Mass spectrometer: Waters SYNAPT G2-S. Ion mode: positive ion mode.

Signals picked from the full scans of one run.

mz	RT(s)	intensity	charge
229.104	625	4.3e2	-
192.138	625	2.8e2	-
257.099	625	2.8e2	-
640.819	625	2.6e2	-
624.760	625	2.0e2	-
224.029	629	4.0e2	-
399.248	629	3.8e2	-
157.084	629	3.5e2	-
181.095	629	2.5e2	-
130.159	629	2.4e2	-
203.128	629	1.7e2	-
135.003	634	5.5e2	-
149.023	634	4.3e2	-
149.107	634	3.8e2	-
153.065	634	3.2e2	-
259.152	634	3.0e2	-
250.178	634	2.8e2	-
181.109	634	2.7e2	-
478.834	634	2.6e2	-
259.094	634	2.2e2	-
391.153	634	2.1e2	-
444.242	634	1.7e2	-
174.127	637	1.1e3	-
165.113	637	8.9e2	-
293.171	637	4.5e2	-
285.130	637	4.4e2	-
166.109	637	4.3e2	-
556.768	637	3.1e2	-
382.315	637	2.3e2	-
553.377	642	1.6e3	-
274.169	642	4.9e2	-
245.137	642	4.1e2	-
180.113	642	3.9e2	-
147.092	642	3.8e2	-
231.083	642	2.1e2	-
257.135	645	1.3e3	-
207.110	645	5.2e2	-
634.872	645	3.6e2	-
220.144	645	1.9e2	-
246.102	645	1.8e2	-
352.808	649	5.8e2	-
566.885	649	4.5e2	-
530.845	649	3.8e2	-
178.123	649	3.6e2	-
329.229	649	2.5e2	-
377.175	649	2.1e2	-
214.253	649	2.1e2	-
338.341	653	1.4e3	-
109.076	653	7.9e2	-
252.876	653	6.4e2	-
190.911	653	6.2e2	-
239.089	653	5.5e2	-
368.871	653	5.3e2	-
429.314	653	3.9e2	-
550.626	653	3.8e2	-
260.895	653	3.0e2	-
326.381	653	2.8e2	-
178.098	653	2.3e2	-
377.208	653	2.1e2	-
582.396	657	1.0e3	-
174.082	657	7.9e2	-
579.922	657	6.6e2	-
185.115	657	5.8e2	-
182.058	657	5.5e2	-
165.102	657	4.6e2	-
216.132	657	4.5e2	-
718.834	657	4.4e2	-
329.156	657	2.9e2	-
176.142	657	2.7e2	-
504.843	657	2.5e2	-
352.101	657	2.5e2	-
262.113	657	2.3e2	-
167.093	657	2.2e2	-
312.257	657	2.0e2	-
261.130	661	1.0e3	1
650.846	661	5.7e2	-
478.834	661	4.1e2	-
166.134	661	2.6e2	-
317.136	661	2.1e2	-
489.193	661	2.0e2	-
447.896	661	1.7e2	-
582.858	665	6.0e2	-
367.150	665	4.9e2	-
598.830	665	4.6e2	-
227.125	665	3.8e2	-
410.848	665	3.3e2	-
250.867	665	2.8e2	-
162.102	670	8.6e2	-
514.874	670	5.7e2	-
202.134	670	2.7e2	-
159.099	670	2.4e2	-
520.818	670	2.3e2	-
249.146	670	2.0e2	-
702.860	673	3.0e2	-
640.818	673	3.0e2	-
172.111	673	2.9e2	-
258.139	673	2.4e2	-
130.065	676	6.2e2	-
611.417	676	6.2e2	-
608.785	676	2.7e2	-
388.393	676	1.4e2	-
187.126	681	1.2e3	-
350.253	681	4.5e2	-
216.124	681	4.4e2	-
318.124	681	2.7e2	-
232.169	681	2.5e2	-
188.119	681	2.4e2	-
400.214	681	2.4e2	-
396.872	681	2.1e2	-
354.892	681	1.9e2	-
123.092	685	1.5e3	-
287.144	685	4.0e2	-
153.102	685	3.9e2	-
750.786	685	3.3e2	-
313.159	685	2.7e2	-
132.080	685	2.6e2	-
178.159	685	2.5e2	-
272.153	685	1.8e2	-
152.118	689	7.2e2	-
135.092	689	4.2e2	-
133.076	689	3.5e2	-
153.113	689	3.2e2	-
251.125	689	3.1e2	-
666.826	689	3.1e2	-
204.123	689	2.9e2	-
817.661	689	2.3e2	-
175.085	689	2.0e2	-
155.155	689	1.9e2	-
126.111	689	1.8e2	-
373.120	693	1.8e3	1
425.132	693	8.1e2	-
637.962	693	8.0e2	-
389.093	693	5.3e2	-
493.120	693	4.6e2	-
193.133	693	3.9e2	-
421.146	693	2.6e2	-
277.106	693	2.5e2	-
279.191	693	2.0e2	-
158.189	693	1.8e2	-
707.127	697	1.1e3	-
148.112	697	3.2e2	-
369.296	697	3.2e2	-
414.265	697	3.0e2	-
786.820	697	2.5e2	-
441.106	701	5.7e2	-
509.094	701	3.7e2	-
163.123	701	2.8e2	-
208.109	701	2.0e2	-
316.180	701	2.0e2	-
231.252	701	2.0e2	-
149.072	701	1.5e2	-
122.096	704	1.5e3	-
633.109	704	1.1e3	-
326.377	704	6.4e2	-
151.123	704	5.2e2	-
139.087	704	4.5e2	-
530.841	704	3.5e2	-
312.166	704	2.6e2	-
376.215	704	2.5e2	-
299.108	704	2.0e2	-
556.768	704	1.6e2	-
164.118	709	6.5e2	-
485.298	709	5.3e2	-
167.118	709	3.9e2	-
356.190	709	3.1e2	-
779.142	709	2.9e2	-
368.425	709	2.6e2	-
818.768	709	2.1e2	-
380.898	709	2.0e2	-
708.804	709	1.9e2	-
175.122	709	1.9e2	-
111.092	712	9.1e2	-
758.217	712	7.2e2	1
355.150	712	4.9e2	-
759.213	712	4.6e2	-
371.125	712	3.4e2	-
162.113	712	3.4e2	-
227.125	712	3.3e2	-
164.106	712	3.0e2	-
469.325	712	2.7e2	-
359.203	712	2.6e2	-
181.095	712	2.6e2	-
191.028	712	2.2e2	-
218.129	712	1.8e2	-
287.146	717	3.4e2	-
141.103	717	3.1e2	-
780.147	717	2.8e2	-
337.232	717	2.5e2	-
221.164	717	2.2e2	-
413.327	717	2.0e2	-
155.118	717	2.0e2	-
136.049	717	1.9e2	-
255.059	717	1.9e2	-
178.134	720	3.8e2	-
750.778	720	3.0e2	-
551.629	720	2.4e2	-
357.113	720	1.7e2	-
536.163	720	1.6e2	-
377.118	725	4.6e2	-
139.123	725	4.4e2	-
